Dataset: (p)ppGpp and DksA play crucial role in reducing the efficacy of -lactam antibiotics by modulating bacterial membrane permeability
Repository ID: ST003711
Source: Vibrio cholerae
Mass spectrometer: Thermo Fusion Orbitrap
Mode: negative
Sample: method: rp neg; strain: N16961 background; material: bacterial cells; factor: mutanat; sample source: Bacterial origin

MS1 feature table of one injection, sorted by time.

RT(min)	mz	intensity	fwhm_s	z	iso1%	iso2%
4.48	346.162	1.5e4	11	-	-	-
4.48	115.015	4.9e3	35	-	-	-
4.48	125.035	3.7e3	12	-	-	-
4.48	343.867	3.7e3	16	-	-	-
4.48	199.098	3.0e3	14	-	-	-
4.51	446.072	2.1e4	7	-	-	-
4.51	299.919	1.7e4	474	-	-	-
4.51	220.147	4.8e3	19	-	-	-
4.51	124.040	4.5e3	110	-	-	-
4.51	191.014	4.0e3	28	-	-	-
4.51	271.835	3.9e3	32	-	-	-
4.51	247.885	3.0e3	25	-	-	-
4.54	100.933	3.2e4	103	-	-	-
4.54	470.563	1.7e4	9	-	-	-
4.54	323.900	4.6e3	7	-	-	-
4.54	176.960	3.2e3	21	-	-	-
4.54	146.932	3.2e3	25	-	-	-
4.54	360.858	2.4e3	14	-	-	-
4.57	409.006	1.8e4	12	-	-	-
4.57	179.035	9.9e3	18	-	-	-
4.57	450.119	8.8e3	9	-	-	-
4.57	296.100	6.4e3	7	-	-	-
4.57	819.020	5.1e3	11	-	-	-
4.57	169.087	3.5e3	12	-	-	-
4.57	164.035	3.4e3	28	-	-	-
4.59	806.343	3.2e4	7	-	-	-
4.59	221.842	3.0e4	23	-	-	-
4.59	732.260	1.3e4	7	-	-	-
4.59	188.933	8.1e3	37	-	-	-
4.59	444.467	6.5e3	12	-	-	-
4.59	196.944	4.0e3	34	-	-	-
4.59	437.849	3.4e3	16	-	-	-
4.59	146.934	3.3e3	18	-	-	-
4.59	588.898	3.2e3	34	-	-	-
4.62	165.032	2.2e4	11	-	-	-
4.62	440.081	2.0e4	5	-	-	-
4.62	327.859	7.6e3	41	-	-	-
4.62	263.956	4.6e3	39	-	-	-
4.62	296.948	3.3e3	14	-	-	-
4.62	250.145	2.6e3	14	-	-	-
